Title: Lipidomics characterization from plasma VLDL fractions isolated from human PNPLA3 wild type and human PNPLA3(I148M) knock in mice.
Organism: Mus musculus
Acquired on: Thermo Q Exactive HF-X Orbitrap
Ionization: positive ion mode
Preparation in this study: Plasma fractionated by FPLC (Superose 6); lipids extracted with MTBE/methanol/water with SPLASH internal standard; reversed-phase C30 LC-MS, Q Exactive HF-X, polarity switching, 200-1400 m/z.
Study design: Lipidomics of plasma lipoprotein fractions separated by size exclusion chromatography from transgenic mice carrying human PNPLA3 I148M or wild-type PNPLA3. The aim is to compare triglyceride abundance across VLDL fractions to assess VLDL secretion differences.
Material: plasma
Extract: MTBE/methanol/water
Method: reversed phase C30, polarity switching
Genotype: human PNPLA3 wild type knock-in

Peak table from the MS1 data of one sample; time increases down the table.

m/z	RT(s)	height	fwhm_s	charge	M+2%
205.0748	1022	2.4e5	77	-	-
734.7277	1022	2.4e5	11	-	-
287.1465	1022	2.4e5	8	-	-
452.3580	1022	2.3e5	17	-	-
782.7255	1023	6.4e5	16	-	-
737.7244	1023	5.4e5	14	-	-
421.3519	1023	2.7e5	24	-	-
845.7745	1023	2.5e5	7	-	-
552.4778	1024	1.2e6	44	1	-
714.6868	1024	8.1e5	15	-	-
753.6973	1024	7.7e5	14	-	-
798.7204	1024	3.8e5	24	1	-
801.4948	1024	2.6e5	8	-	-
542.4267	1024	2.4e5	24	-	-
339.0515	1024	2.3e5	7	-	-
243.1564	1024	2.3e5	7	-	-
603.5826	1024	2.3e5	21	-	-
333.1881	1024	2.2e5	6	-	-
688.6672	1025	1.1e6	15	-	-
651.6673	1025	7.4e5	15	-	-
739.6797	1025	4.7e5	13	-	-
743.6805	1025	4.4e5	30	-	-
290.2337	1025	3.0e5	104	-	-
544.5303	1025	2.8e5	15	-	-
823.7979	1025	2.6e5	10	-	-
733.7295	1025	2.6e5	7	-	-
239.0800	1025	2.5e5	73	-	-
219.1449	1025	2.2e5	10	-	-
526.5014	1026	2.2e5	11	-	-
727.6828	1026	9.8e5	15	1	-
386.3414	1026	9.8e5	15	1	-
783.7284	1026	4.1e5	17	-	-
738.7279	1026	3.4e5	10	-	-
693.6963	1026	3.3e5	12	-	-
266.1726	1026	2.9e5	142	-	-
269.1971	1026	2.5e5	51	-	-
843.7669	1027	1.1e6	13	1	-
754.6955	1027	1.0e6	15	1	-
715.6930	1027	5.3e5	12	-	-
519.5254	1027	4.5e5	159	-	-
509.4941	1027	4.4e5	99	-	-
568.5485	1027	3.9e5	76	-	-
740.6884	1027	3.0e5	9	-	-
771.7162	1027	2.7e5	11	-	-
214.0499	1027	2.5e5	33	-	-
965.9143	1027	2.2e5	31	-	-
309.2276	1027	2.2e5	12	-	-
728.7059	1028	5.2e5	12	-	-
784.7306	1028	4.4e5	12	1	-
987.8954	1028	2.9e5	31	-	-
956.8755	1030	5.4e5	7	-	-
742.6830	1030	5.4e5	14	-	-
550.4880	1030	2.7e5	23	-	-
309.1303	1030	2.4e5	10	-	-
338.1078	1030	2.2e5	6	-	-
1027.9136	1031	7.2e5	9	1	-
351.3297	1031	2.5e5	57	-	-
319.2842	1031	2.3e5	28	-	-
639.5825	1032	3.9e5	18	-	-
283.2244	1032	3.7e5	185	-	-
575.5517	1032	3.5e5	20	-	-
341.1933	1032	2.8e5	84	-	-
703.5403	1032	2.6e5	26	-	-
1000.9043	1032	2.5e5	14	-	-
203.1390	1032	2.2e5	118	-	-
508.4915	1032	1.1e6	106	-	-
549.4852	1032	7.3e5	29	-	-
624.6306	1032	4.1e5	29	-	-
270.2427	1032	2.5e5	34	-	-
201.1597	1032	2.3e5	65	-	-
249.1707	1032	2.3e5	31	-	-
280.0965	1034	2.4e5	7	-	-
563.4439	1035	9.0e5	10	1	41
558.4887	1035	3.6e5	10	-	-
707.4917	1036	3.5e5	176	-	-
623.5014	1036	2.9e5	9	-	-
1156.3718	1036	2.6e5	4	1	-
503.4937	1037	1.1e6	196	1	-
369.3513	1037	8.2e5	11	1	-
313.9962	1038	2.2e5	6	-	-
846.2929	1039	5.9e5	7	1	74
339.1774	1039	2.7e5	21	-	-
226.0992	1039	2.5e5	32	-	-
1146.3463	1039	2.2e5	4	-	-
506.4729	1041	2.5e5	29	-	-
634.5787	1042	2.5e5	24	-	-
1042.9278	1042	2.5e5	10	-	-
483.2717	1042	2.2e5	8	-	-
965.8647	1043	6.7e5	10	-	-
616.5848	1043	5.9e5	17	-	-
456.4200	1043	5.4e5	39	-	-
967.8754	1043	3.4e5	10	-	-
945.8960	1043	2.4e5	5	-	-
269.1971	1044	2.7e5	28	-	-
369.2976	1044	2.3e5	21	-	-
289.1621	1044	2.2e5	6	-	-
594.6018	1045	6.9e5	17	-	-
593.5684	1045	2.8e5	6	-	-
237.1337	1045	2.4e5	24	-	-
280.0966	1045	2.3e5	14	-	-
730.6586	1046	2.4e5	15	-	-
677.6924	1046	6.6e5	9	1	-
230.2479	1047	2.2e5	8	-	-
699.6744	1048	3.9e5	9	1	-
255.0853	1048	2.9e5	41	-	-
1072.9425	1048	2.5e5	32	-	-
740.7009	1049	2.5e5	22	-	-
638.6276	1049	2.4e5	15	-	-
739.5721	1050	5.2e5	120	1	-
783.7341	1050	3.2e5	6	-	-
281.1220	1050	2.6e5	127	-	-
325.1983	1050	2.5e5	10	-	-
329.1933	1050	2.2e5	51	-	-
311.1827	1051	2.4e5	10	-	-
311.2557	1051	2.2e5	12	-	-
295.2128	1053	2.2e5	12	-	-
744.6736	1053	3.7e5	44	-	-
551.2407	1053	3.4e5	45	-	-
665.4607	1053	2.7e5	18	-	-
309.2033	1053	2.2e5	9	-	-
792.6717	1054	3.5e5	11	-	-
639.5824	1054	2.5e5	7	-	-
221.1758	1054	2.3e5	19	-	-
766.7168	1054	2.2e5	25	-	-
565.4489	1054	2.2e5	7	-	-
767.6600	1055	4.4e5	11	-	-
268.1760	1055	2.4e5	31	-	-
988.8499	1056	4.2e5	8	-	-
797.6275	1056	3.7e5	12	1	-
793.6736	1056	3.1e5	6	-	-
469.3931	1056	2.6e5	76	-	-
771.6117	1057	9.6e5	11	1	-
265.0907	1057	2.8e5	28	-	-
295.1877	1057	2.6e5	27	-	-
360.1804	1057	2.3e5	24	-	-
615.6193	1057	2.2e5	8	-	-
766.6557	1058	8.1e5	11	-	-
1008.2912	1058	5.8e5	6	1	59
1033.3050	1058	5.7e5	5	1	88
1007.2898	1058	5.7e5	6	-	-
1051.3160	1058	5.1e5	5	1	82
441.2988	1058	2.2e5	13	-	-
705.6386	1059	8.5e5	338	-	-
399.3082	1059	5.0e5	231	-	-
740.6402	1059	3.8e5	10	-	-
420.3317	1059	3.0e5	12	-	-
243.1565	1059	2.5e5	28	-	-
542.4269	1059	2.4e5	16	-	-
202.1437	1060	2.5e5	114	-	-
740.5780	1060	2.4e5	20	-	-
536.5044	1060	2.2e5	11	-	-
956.8763	1060	1.2e6	7	1	28
562.4995	1060	2.8e5	43	-	-
563.5059	1060	2.4e5	22	-	-
998.8999	1061	4.9e5	8	1	57
977.8054	1061	4.2e5	5	1	-
997.9026	1061	4.1e5	4	-	-
1024.9168	1061	3.0e5	6	-	-
716.5526	1061	2.7e5	34	-	-
1027.9151	1062	1.0e6	8	1	32
388.2542	1062	2.6e5	27	-	-
313.9961	1063	2.3e5	35	-	-
698.5858	1065	6.8e5	12	-	-
414.2697	1065	2.9e5	49	-	-
249.1707	1065	2.4e5	21	-	-
221.1759	1065	2.4e5	4	-	-
205.0748	1065	2.4e5	44	-	-
656.5825	1066	2.6e5	8	-	-
618.5611	1067	6.7e5	18	1	-
638.6275	1067	2.3e5	19	-	-
1002.7195	1067	2.2e5	7	-	-
760.6664	1068	7.8e5	78	1	-
437.3607	1068	3.5e5	156	-	-
614.5723	1068	2.9e5	11	-	-
582.5644	1068	2.5e5	48	-	-
651.5318	1068	2.5e5	34	-	-
201.1598	1068	2.4e5	10	-	-
313.1167	1068	2.2e5	7	-	-
945.8968	1068	3.7e5	7	1	-
309.2034	1068	2.3e5	9	-	-
457.2770	1068	2.2e5	13	-	-
265.1658	1069	3.2e5	28	-	-
237.1335	1069	2.5e5	26	-	-
295.1877	1069	2.4e5	13	-	-
637.5524	1071	2.3e5	7	-	-
230.2479	1071	2.2e5	21	-	-
266.1727	1072	3.0e5	57	-	-
280.0966	1072	2.6e5	17	-	-
1292.4059	1072	2.3e5	4	1	-
749.5496	1073	5.5e5	11	1	-
619.5290	1073	5.5e5	11	1	-
727.5663	1073	5.2e5	14	-	-
230.1238	1073	4.5e5	350	-	-
409.3119	1073	3.6e5	104	-	-
437.1933	1073	3.4e5	79	-	-
235.1551	1073	3.0e5	79	-	-
635.6364	1073	2.9e5	57	-	-
703.5409	1073	2.8e5	21	-	-
265.0908	1073	2.4e5	14	-	-
801.6846	1074	7.2e5	12	1	-
223.1176	1074	3.6e5	222	-	-
1231.3923	1074	3.3e5	3	1	-
214.1298	1074	3.3e5	90	-	-
241.0956	1074	3.1e5	15	-	-
235.1302	1074	2.8e5	206	-	-
453.3253	1074	2.3e5	20	-	-
232.1545	1074	2.2e5	8	-	-
596.5797	1075	3.7e5	111	-	-
323.1451	1075	2.3e5	11	-	-
728.5704	1075	3.0e5	11	-	-
287.1465	1075	2.6e5	40	-	-
920.3120	1076	5.7e5	5	1	69
565.5361	1076	4.0e5	56	-	-
425.3662	1076	2.7e5	25	-	-
243.1564	1076	2.2e5	13	-	-
259.1400	1077	3.6e5	82	-	-
716.5522	1077	3.0e5	11	-	-
203.1390	1077	2.6e5	53	-	-
369.2976	1077	2.2e5	32	-	-
745.5970	1078	6.3e5	15	-	-
1032.9811	1078	6.1e5	4	-	-
633.5757	1078	6.0e5	101	1	-
350.2981	1078	4.3e5	44	-	-
579.5734	1078	3.9e5	23	-	-
241.9720	1078	2.7e5	5	-	-
327.1775	1078	2.6e5	10	-	-
662.6105	1078	2.6e5	5	-	-
590.5307	1078	2.5e5	41	-	-
301.1621	1078	2.2e5	7	-	-
248.1240	1078	2.2e5	17	-	-
744.5929	1079	7.1e5	13	-	-
1080.9760	1079	6.2e5	5	1	67
1005.9618	1079	5.3e5	4	1	-
241.9646	1079	4.4e5	6	-	-
1031.9808	1079	4.4e5	5	-	-
949.8685	1079	3.8e5	4	-	-
878.8182	1079	3.7e5	3	-	-
242.2157	1079	2.8e5	4	-	-
624.6110	1079	2.7e5	30	-	-
247.4602	1079	2.6e5	4	-	-
730.6592	1079	2.5e5	16	-	-
247.7113	1079	2.3e5	4	-	-
279.1815	1079	2.3e5	25	-	-
1037.9336	1080	4.5e5	6	1	89
992.9559	1080	4.1e5	6	-	-
991.9472	1080	4.0e5	5	-	-
1035.9772	1080	3.9e5	5	1	-
651.5858	1080	3.5e5	86	-	-
386.3415	1080	3.5e5	9	-	-
409.2547	1080	2.9e5	20	-	-
1122.0495	1080	2.8e5	3	-	-
1096.9734	1080	2.8e5	4	-	-
242.2228	1080	2.6e5	5	-	-
341.1931	1080	2.5e5	16	-	-
319.2841	1080	2.4e5	20	-	-
388.2541	1080	2.3e5	10	-	-
1025.9338	1081	1.1e6	8	-	-
290.2336	1081	2.6e5	4	-	-
588.5909	1081	2.4e5	16	-	-
239.0801	1081	2.4e5	46	-	-
513.4196	1081	2.2e5	23	-	-
224.8544	1082	3.3e5	27	-	-
987.8458	1082	7.2e5	8	1	-
982.8918	1082	3.2e5	7	-	-
563.5771	1082	2.7e5	33	-	-
945.8966	1082	2.6e5	5	-	-
965.8648	1083	8.6e5	7	1	-
226.1743	1083	6.1e5	425	-	-
211.1805	1083	2.6e5	41	-	-
707.4917	1083	2.6e5	25	-	-
221.1758	1083	2.6e5	9	-	-
265.0034	1083	2.5e5	22	-	-
325.1981	1083	2.4e5	11	-	-
210.1794	1083	2.4e5	27	-	-
260.1353	1083	2.3e5	4	-	-
209.1007	1084	7.5e5	227	-	-
726.4628	1084	3.4e5	25	-	-
761.6737	1084	3.2e5	6	-	-
345.1883	1084	2.6e5	30	-	-
313.1618	1084	2.2e5	8	-	-
275.1233	1085	4.3e5	161	-	-
207.0853	1085	2.4e5	22	-	-
751.6322	1086	2.5e5	29	-	-
202.1437	1086	2.5e5	17	-	-
229.1659	1086	2.5e5	49	-	-
975.8476	1087	3.5e5	6	-	-
331.1124	1087	3.4e5	231	-	-
953.8651	1088	3.6e5	6	-	-
665.4606	1088	2.7e5	21	-	-
265.2021	1088	2.6e5	33	-	-
432.2807	1088	2.3e5	6	-	-
677.6921	1089	8.9e5	8	1	-
1125.3364	1089	5.4e5	4	1	81
279.1063	1089	3.1e5	79	-	-
241.1293	1089	3.0e5	20	-	-
231.1591	1089	2.8e5	28	-	-
701.7285	1089	2.6e5	19	-	-
790.5887	1089	2.2e5	29	-	-
309.2278	1089	2.2e5	9	-	-
1107.3234	1090	5.3e5	4	1	101
1081.3099	1090	4.9e5	6	1	102
313.9961	1090	2.7e5	5	-	-
260.1353	1090	2.6e5	11	-	-
494.4763	1090	2.5e5	14	-	-
785.7249	1090	8.7e5	8	1	-
568.5483	1090	3.4e5	78	-	-
741.6997	1090	3.3e5	8	-	-
837.5910	1090	2.8e5	113	-	-
295.1877	1090	2.2e5	15	-	-
554.5329	1092	3.4e5	112	-	-
740.5775	1092	3.2e5	21	-	-
329.1934	1092	3.1e5	28	-	-
587.5014	1093	7.0e5	12	-	-
680.5791	1093	5.2e5	32	-	-
744.6734	1093	3.8e5	25	-	-
241.2022	1093	3.6e5	320	-	-
455.3774	1093	3.2e5	90	-	-
390.2979	1093	2.9e5	23	-	-
1264.1172	1093	2.8e5	9	-	-
369.2976	1093	2.4e5	4	-	-
295.2127	1093	2.2e5	7	-	-
704.6925	1093	2.2e5	12	-	-
237.0959	1094	4.0e5	170	-	-
535.5474	1094	3.7e5	161	-	-
269.1971	1094	3.1e5	32	-	-
739.7031	1094	2.5e5	19	-	-
681.5932	1094	2.4e5	7	-	-
732.5469	1094	2.4e5	9	-	-
265.1656	1094	2.4e5	19	-	-
339.0514	1094	2.4e5	24	-	-
425.3665	1094	2.3e5	10	-	-
309.1304	1094	2.3e5	10	-	-
351.3297	1094	2.3e5	40	-	-
859.7614	1095	3.1e5	43	-	-
631.6142	1095	2.5e5	19	-	-
605.5460	1095	2.5e5	6	-	-
588.5049	1096	2.9e5	12	-	-
414.2697	1096	2.4e5	33	-	-
339.1774	1096	2.4e5	29	-	-
576.5155	1097	6.0e5	143	-	-
761.6721	1097	3.5e5	11	-	-
726.6112	1097	3.4e5	176	-	-
740.7016	1097	2.9e5	43	-	-
684.6522	1097	2.8e5	4	-	-
444.3232	1097	2.4e5	6	-	-
227.1003	1098	3.1e5	162	-	-
659.6040	1098	4.0e5	263	-	-
632.5781	1099	4.4e5	62	-	-
757.6932	1099	2.8e5	23	-	-
244.1404	1099	2.3e5	7	-	-
281.1220	1100	3.1e5	54	-	-
325.1615	1100	3.0e5	323	-	-
1369.4252	1100	2.8e5	4	-	-
241.0956	1100	2.2e5	14	-	-
1366.4267	1101	3.2e5	4	1	-
268.1761	1101	2.6e5	21	-	-
717.6697	1101	2.4e5	9	-	-
727.7066	1103	6.6e5	7	1	-
1305.4102	1103	3.6e5	5	1	-
255.0852	1103	2.5e5	30	-	-
706.5928	1104	2.3e5	12	-	-
269.1721	1105	3.3e5	225	-	-
551.2407	1105	3.1e5	31	-	-
207.0854	1105	2.5e5	6	-	-
257.1606	1105	2.3e5	18	-	-
344.1760	1105	4.0e5	262	-	-
371.2767	1106	7.8e5	317	-	-
1004.7344	1106	4.5e5	12	1	-
229.1659	1106	2.5e5	17	-	-
994.3310	1107	5.2e5	5	1	76
227.1866	1107	2.7e5	55	-	-
252.9093	1107	2.4e5	6	-	-
243.1564	1107	2.3e5	27	-	-
814.7150	1109	2.8e5	31	-	-
333.1882	1109	2.8e5	81	-	-
876.7604	1109	2.4e5	20	-	-
311.1825	1109	2.3e5	27	-	-
309.2278	1109	2.3e5	13	-	-
674.7002	1109	2.3e5	13	-	-
384.3257	1110	7.7e5	10	-	-
949.8697	1110	6.0e5	5	1	-
1069.9656	1110	4.9e5	4	1	-
242.2153	1110	4.5e5	5	-	-
242.2227	1110	4.2e5	6	-	-
575.5513	1110	4.0e5	74	-	-
247.7181	1110	2.8e5	4	-	-
679.6364	1110	2.7e5	19	-	-
280.0966	1110	2.6e5	33	-	-
578.5493	1110	2.6e5	15	-	-
272.9693	1110	2.6e5	5	-	-
690.6422	1110	2.4e5	6	-	-
1037.9323	1111	9.3e5	5	1	67
1080.9756	1111	8.3e5	6	1	75
241.9644	1111	6.2e5	6	2	-
1031.9811	1111	5.7e5	4	-	-
241.9721	1111	5.3e5	5	-	-
1096.9721	1111	4.8e5	4	1	-
247.4599	1111	3.8e5	6	-	-
512.3010	1111	3.2e5	38	-	-
420.3315	1111	2.8e5	19	-	-
